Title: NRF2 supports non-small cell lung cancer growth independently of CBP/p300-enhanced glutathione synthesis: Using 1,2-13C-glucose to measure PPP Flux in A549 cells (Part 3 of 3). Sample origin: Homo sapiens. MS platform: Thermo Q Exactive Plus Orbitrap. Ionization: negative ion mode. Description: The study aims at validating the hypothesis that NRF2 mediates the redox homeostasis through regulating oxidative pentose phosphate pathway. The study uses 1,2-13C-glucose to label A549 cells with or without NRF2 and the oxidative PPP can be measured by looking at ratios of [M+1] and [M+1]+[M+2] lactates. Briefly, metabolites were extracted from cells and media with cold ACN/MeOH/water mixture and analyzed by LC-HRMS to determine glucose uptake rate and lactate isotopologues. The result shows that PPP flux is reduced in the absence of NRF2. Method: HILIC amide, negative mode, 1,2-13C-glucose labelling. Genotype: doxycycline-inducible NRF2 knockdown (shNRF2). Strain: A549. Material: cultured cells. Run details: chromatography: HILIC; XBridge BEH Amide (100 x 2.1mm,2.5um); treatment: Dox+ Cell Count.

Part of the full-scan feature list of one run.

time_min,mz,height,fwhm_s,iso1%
4.67,714.956,2.3e6,1,-
4.67,569.927,1.5e6,1,-
4.67,610.930,1.4e6,1,-
4.67,141.025,1.2e6,4,-
4.67,596.954,1.1e6,1,-
4.67,580.959,1.1e6,1,-
4.67,574.889,9.8e5,2,-
4.67,273.971,9.7e5,2,-
4.67,539.958,9.1e5,1,-
4.67,591.951,8.3e5,1,-
4.67,295.953,8.2e5,1,-
4.67,487.924,6.9e5,2,-
4.67,222.910,4.5e5,3,-
4.67,350.945,4.8e6,3,-
4.67,342.979,2.8e6,3,-
4.67,670.908,2.0e6,2,-
4.67,558.894,1.6e6,2,-
4.67,730.846,1.2e6,1,-
4.67,517.892,8.7e5,1,-
4.67,752.911,7.6e5,1,-
4.67,618.873,7.3e5,2,-
4.67,468.946,7.2e5,2,-
4.67,135.039,5.4e5,4,-
4.67,328.963,4.9e5,2,-
4.68,484.920,3.3e6,2,-
4.68,648.842,2.3e6,2,-
4.68,495.869,1.8e6,2,-
4.68,492.886,1.6e6,2,-
4.68,708.781,1.5e6,2,-
4.68,536.870,1.4e6,2,-
4.68,607.841,1.1e6,2,-
4.68,629.865,1.1e6,1,-
4.68,618.832,9.9e5,1,-
4.68,547.861,9.4e5,1,-
4.68,470.904,8.1e5,1,-
4.68,588.863,7.4e5,1,-
4.68,659.833,7.2e5,1,-
4.68,465.900,6.5e5,2,-
4.68,790.783,5.2e5,2,-
4.68,566.839,4.2e6,2,-
4.68,525.838,3.0e6,1,-
4.68,328.880,2.9e6,3,-
4.68,544.774,2.8e6,2,-
4.68,410.883,2.2e6,3,-
4.68,454.867,2.0e6,2,-
4.68,596.808,1.8e6,1,-
4.68,402.833,1.7e6,2,-
4.68,626.777,1.6e6,2,-
4.68,522.875,1.4e6,2,-
4.68,544.857,1.3e6,2,-
4.68,544.815,1.3e6,2,-
4.68,388.901,1.0e6,3,-
4.68,186.938,1.0e6,3,-
4.68,686.799,9.8e5,2,-
4.68,425.836,9.5e5,1,-
4.68,637.809,9.3e5,1,-
4.68,626.860,9.0e5,2,-
4.68,473.804,8.8e5,2,-
4.68,413.866,8.1e5,2,-
4.68,514.847,7.6e5,1,-
4.68,577.872,7.5e5,1,-
4.68,746.736,7.3e5,2,-
4.68,116.927,6.2e5,1,-
4.68,480.832,5.4e5,2,-
4.68,246.960,4.4e6,3,-
4.68,451.822,4.3e6,2,-
4.68,432.844,4.2e6,2,-
4.68,511.801,3.2e6,2,-
4.68,242.965,2.8e6,3,-
4.68,473.845,2.5e6,2,-
4.68,503.814,2.5e6,2,-
4.68,533.783,2.2e6,2,-
4.68,664.733,1.9e6,2,-
4.68,555.807,1.5e6,2,-
4.68,362.841,1.4e6,2,-
4.68,448.839,1.3e6,2,-
4.68,470.821,8.9e5,2,-
4.68,288.887,8.9e5,3,-
4.68,768.717,7.8e5,2,-
4.68,702.730,6.7e5,1,-
4.68,482.800,5.1e5,1,-
4.68,686.714,4.9e5,2,-
4.69,462.813,4.2e6,2,-
4.69,440.831,3.5e6,2,-
4.69,489.819,3.3e6,2,-
4.69,340.858,3.0e6,3,-
4.69,571.781,2.2e6,2,-
4.69,160.961,1.7e6,3,-
4.69,574.785,1.3e6,2,-
4.69,593.763,1.3e6,2,-
4.69,421.853,1.2e6,2,-
4.69,762.710,1.0e6,2,-
4.69,691.739,8.5e5,1,-
4.69,604.753,8.5e5,1,-
4.69,384.822,8.5e5,2,-
4.69,724.754,8.1e5,2,-
4.69,431.825,6.4e5,2,-
4.69,443.876,5.0e5,2,-
4.69,784.691,4.8e5,2,-
4.69,615.745,4.6e5,1,-
4.69,675.724,3.9e5,1,-
4.69,68.975,3.1e5,2,-
4.69,302.903,4.3e6,3,-
4.69,642.751,3.6e6,2,-
4.69,391.842,3.4e6,2,-
4.69,549.799,2.7e6,2,-
4.69,538.808,2.5e6,2,-
4.69,582.772,2.1e6,2,-
4.69,467.837,1.9e6,2,-
4.69,306.898,1.9e6,3,-
4.69,443.835,1.5e6,2,-
4.69,514.805,1.5e6,2,-
4.69,426.857,1.4e6,2,-
4.69,585.776,1.2e6,2,-
4.69,658.766,1.1e6,2,-
4.69,418.849,9.6e5,2,-
4.69,631.760,9.5e5,2,-
4.69,366.919,9.4e5,2,-
4.69,266.905,8.9e5,2,-
4.69,348.987,7.4e5,2,-
4.69,653.742,7.3e5,2,-
4.69,563.794,7.3e5,1,-
4.69,680.748,5.2e5,2,-
4.69,645.755,4.9e5,1,-
4.69,447.860,4.7e5,1,-
4.69,360.873,4.6e5,2,-
4.69,464.858,3.9e5,2,-
4.69,64.090,3.2e5,1,-
4.70,280.921,4.3e6,3,-
4.70,418.890,3.2e6,3,-
4.70,527.816,3.0e6,2,-
4.70,516.825,2.6e6,2,-
4.70,587.796,2.6e6,2,-
4.70,284.916,2.6e6,3,-
4.70,560.790,2.3e6,2,-
4.70,429.840,2.0e6,2,-
4.70,609.778,1.9e6,2,-
4.70,266.984,1.7e6,2,-
4.70,636.785,1.3e6,2,-
4.70,404.875,1.3e6,2,-
4.70,647.775,1.2e6,1,-
4.70,669.757,1.1e6,1,-
4.70,740.728,1.0e6,2,-
4.70,244.918,9.3e5,2,-
4.70,446.880,8.8e5,2,-
4.70,604.795,8.7e5,2,-
4.70,707.755,8.4e5,1,-
4.70,322.848,7.9e5,3,-
4.70,492.823,7.4e5,2,-
4.70,454.826,7.3e5,1,-
4.70,364.877,7.1e5,2,-
4.70,324.885,6.8e5,3,-
4.70,408.925,6.7e5,2,-
4.70,161.956,5.7e5,2,-
4.70,407.858,4.8e5,2,-
4.70,228.949,4.2e5,2,-
4.70,430.990,4.0e5,1,-
4.70,470.840,3.8e5,1,-
4.70,502.813,3.6e5,2,-
4.70,154.927,3.4e5,3,-
4.70,371.052,3.1e5,1,-
4.70,220.899,4.4e6,3,-
4.70,696.764,2.3e6,2,-
4.70,718.746,1.7e6,2,-
4.70,582.813,1.4e6,3,-
4.70,141.071,1.2e6,4,-
4.70,184.980,1.1e6,2,-
4.70,481.832,9.1e5,2,-
4.70,338.891,8.6e5,2,-
4.70,326.922,8.4e5,2,-
4.70,460.818,7.7e5,3,-
4.70,458.851,7.2e5,2,-
4.70,506.818,5.7e5,1,-
4.70,530.821,4.6e5,1,-
4.70,519.830,4.6e5,1,-
4.70,590.800,3.6e5,1,-
4.71,625.794,1.7e6,2,-
4.71,565.814,1.4e6,2,-
4.71,245.002,9.2e5,2,-
4.71,304.940,8.4e5,2,-
4.71,289.049,8.3e5,2,-
4.71,207.046,8.1e5,2,-
4.71,685.773,7.8e5,2,-
4.71,505.834,7.5e5,1,-
4.71,438.835,6.2e5,2,-
4.71,459.851,3.9e5,2,-
4.71,148.982,3.3e5,2,-
4.71,554.823,5.0e6,2,-
4.71,125.042,5.0e6,2,-
4.71,318.877,3.7e6,3,-
4.71,162.998,3.1e6,2,-
4.71,674.783,2.0e6,2,-
4.71,614.803,1.3e6,2,-
4.71,222.936,1.3e6,2,-
4.71,218.932,1.1e6,3,-
4.71,560.831,1.0e6,3,-
4.71,603.812,9.7e5,2,-
4.71,543.832,8.4e5,2,-
4.71,663.792,6.2e5,2,-
4.71,568.818,5.6e5,1,-
4.71,124.041,5.2e5,2,-
4.71,204.926,4.1e5,1,-
4.71,772.759,3.4e5,1,-
4.71,296.895,2.0e6,2,-
4.71,182.943,1.8e6,2,-
4.71,592.821,7.1e5,2,-
4.71,111.026,6.6e5,2,-
4.71,251.989,6.3e5,3,-
4.71,538.849,5.1e5,2,-
4.71,794.740,3.7e5,1,-
4.71,161.997,3.6e5,2,-
4.71,144.987,3.4e5,1,-
4.72,532.841,4.3e6,2,-
4.72,98.973,3.9e6,5,-
4.72,652.801,1.7e6,2,-
4.72,414.886,6.2e5,2,-
4.72,641.809,4.2e5,1,-
4.72,556.787,3.2e5,1,-
4.73,436.828,1.2e6,2,-
4.73,316.910,9.2e5,2,-
4.73,80.962,7.1e5,6,-
4.73,630.818,6.8e5,3,-
4.73,95.980,6.5e5,2,-
4.73,510.859,3.9e5,2,-
4.73,158.924,4.0e6,3,-
4.73,563.124,1.0e6,2,39
4.73,534.805,4.3e5,1,-
4.73,337.906,3.6e5,2,-
4.74,170.997,4.6e6,3,-
4.74,61.017,4.5e6,11,4
4.74,414.846,4.3e6,2,-
4.74,97.973,8.6e5,4,-
4.74,316.869,6.5e5,1,-
4.74,321.087,5.3e5,4,-
4.74,258.038,4.9e5,3,-
4.74,232.902,4.7e5,2,-
4.74,294.928,4.2e5,2,-
4.74,278.950,3.2e6,2,-
4.74,334.880,2.8e6,2,-
4.74,512.823,7.7e5,2,-
4.74,134.036,7.2e5,4,-
4.74,166.985,4.3e5,2,-
4.74,114.935,3.3e5,5,-
4.75,427.007,5.2e5,2,-
4.75,241.002,3.3e5,2,-
4.75,138.979,1.6e6,6,-
4.75,197.894,1.3e6,6,-
4.75,189.040,1.0e6,2,-
4.75,318.047,8.4e5,3,-
4.75,101.023,4.6e5,4,-
4.75,314.880,4.4e5,2,-
4.75,345.142,3.8e5,3,-
4.75,394.846,3.4e5,2,-
4.76,329.030,5.1e6,3,21
4.76,254.913,4.1e6,3,-
4.76,209.009,2.9e6,2,8
4.76,236.902,1.5e6,3,-
4.76,165.018,1.0e6,2,-
4.76,236.957,1.0e6,4,-
4.76,234.029,8.4e5,3,-
4.76,238.964,6.8e5,3,-
4.76,356.862,4.1e5,2,-
4.76,141.010,3.4e5,4,-
4.76,231.018,3.1e5,2,-
4.76,140.986,9.6e5,5,-
4.76,194.900,6.6e5,5,-
4.76,230.015,6.5e5,3,-
4.76,311.296,3.9e5,12,-
4.76,320.055,3.7e5,2,-
4.76,378.117,3.6e5,2,-
4.76,232.022,3.2e5,2,-
4.76,402.995,3.5e6,2,-
4.76,403.998,1.9e6,2,-
4.76,379.121,1.4e6,3,21
4.76,405.002,1.2e6,2,-
4.76,406.005,9.2e5,2,-
4.76,67.565,6.4e5,2,-
4.76,353.077,3.1e5,2,-
4.77,261.029,2.9e6,2,-
4.77,266.968,1.9e6,5,-
4.77,429.058,7.4e5,2,32
4.77,407.009,7.1e5,2,22
4.77,359.006,5.4e5,2,-
4.77,628.057,4.2e5,2,-
4.77,629.060,3.4e5,2,-
4.77,61.017,4.1e6,1,-
4.77,630.063,1.1e6,2,62
4.77,259.022,9.9e5,2,-
4.77,67.900,4.6e5,1,-
4.78,303.537,3.2e6,2,-
4.78,304.039,2.0e6,3,-
4.78,302.534,1.7e6,2,55
4.78,198.983,1.5e6,4,-
4.78,377.114,1.5e6,3,-
4.78,305.044,1.5e6,7,30
4.78,306.077,1.4e6,6,19
4.78,268.974,1.3e6,4,-
4.78,305.544,1.2e6,2,37
4.78,632.070,8.0e5,2,-
4.78,633.073,5.5e5,2,-
4.78,67.343,5.3e5,2,-
4.78,275.045,4.7e5,2,-
4.78,634.076,4.3e5,2,38
4.78,120.021,3.5e5,4,-
4.78,274.042,3.4e5,2,-
4.78,61.017,4.7e6,1,-
4.78,304.540,2.1e6,2,-
4.78,144.904,1.3e6,2,-
4.78,67.566,1.2e6,2,-
4.78,67.677,8.6e5,3,-
4.78,67.789,8.0e5,2,-
4.78,261.038,7.3e5,2,-
4.78,142.904,6.1e5,2,-
4.78,131.034,5.7e5,4,-
4.78,243.098,3.9e5,3,-
4.78,68.012,3.6e5,1,-
4.78,89.042,3.3e5,10,-
4.79,119.016,1.0e6,5,-
4.79,263.045,8.0e5,2,-
4.79,135.020,7.3e5,1,-
4.79,175.946,5.0e5,6,-
4.79,134.036,5.0e5,3,-
4.79,760.080,4.8e5,3,-
4.79,164.011,3.7e5,4,-
4.79,546.074,3.7e5,2,55
4.79,402.039,3.4e5,3,-
4.79,140.906,3.2e5,2,-
4.79,204.078,3.1e5,3,-
4.80,302.056,3.2e6,2,15
4.80,130.086,2.9e6,7,-
4.80,662.103,1.8e6,2,-
4.80,541.057,1.6e6,3,-
4.80,664.109,1.3e6,3,-
4.80,665.113,1.2e6,3,-
4.80,543.064,1.2e6,3,-
4.80,666.116,9.5e5,3,68
4.80,166.043,7.4e5,4,-
4.80,171.040,6.3e5,3,-
4.80,225.004,5.4e5,4,-
4.80,761.083,4.4e5,2,74
4.80,161.045,3.4e5,7,-
4.80,540.054,2.3e6,3,-
4.80,197.057,2.2e6,4,-
4.80,135.029,2.1e6,4,9
4.80,300.049,2.0e6,2,19
4.80,542.061,1.5e6,3,-
4.80,663.106,1.5e6,3,-
4.80,195.050,1.4e6,4,16
4.80,353.030,1.2e6,3,18
4.80,165.040,1.2e6,4,-
4.80,400.033,1.2e6,2,-
4.80,544.068,1.0e6,3,56
4.80,304.062,1.0e6,3,-
4.80,163.024,9.9e5,6,-
4.80,91.030,9.1e5,9,-
4.80,398.026,6.9e5,2,-
4.80,357.104,5.2e5,3,-
4.80,147.029,4.3e5,5,-
4.80,145.013,3.1e5,8,-
4.81,61.017,4.8e6,2,-
4.81,193.035,9.2e5,4,-
4.81,233.078,6.1e5,3,-
4.81,263.027,4.8e5,2,-
4.81,103.002,3.4e5,8,-
4.81,269.978,3.1e5,4,-
4.81,317.099,1.9e6,2,16
4.81,134.017,1.8e6,2,-
4.81,193.026,1.5e6,8,17
4.81,352.046,1.1e6,2,19
4.81,268.916,5.8e5,3,-
4.81,181.044,5.1e5,8,-
4.81,84.950,4.7e5,16,-
4.81,308.056,4.6e5,2,-
4.81,415.077,3.8e5,2,-
4.81,251.020,3.6e5,2,-
4.81,203.014,3.2e5,4,-
4.81,270.923,3.2e5,3,-
4.81,239.023,3.1e5,2,-
4.81,174.040,3.0e5,7,-
4.82,96.959,5.0e6,3,-
4.82,61.987,2.8e6,5,-
4.82,130.086,2.6e6,1,-
4.82,116.927,1.7e6,17,-
4.82,178.884,1.6e6,6,-
4.82,149.008,1.1e6,5,-
4.82,388.066,7.5e5,1,-
4.82,90.046,5.2e5,26,-
4.82,198.893,4.2e5,5,-
4.82,141.022,3.4e5,8,-
4.82,226.986,3.3e5,2,-
4.82,252.952,3.2e5,3,-
4.82,390.072,3.2e5,1,-
4.82,141.010,3.2e5,9,-
4.82,168.042,3.1e5,3,-
4.82,116.071,1.4e6,34,9
4.82,82.953,1.2e6,16,-
4.82,96.008,1.1e6,1,-
4.82,192.022,6.1e5,3,-
4.82,136.023,5.6e5,2,-
4.82,114.932,4.9e5,2,-
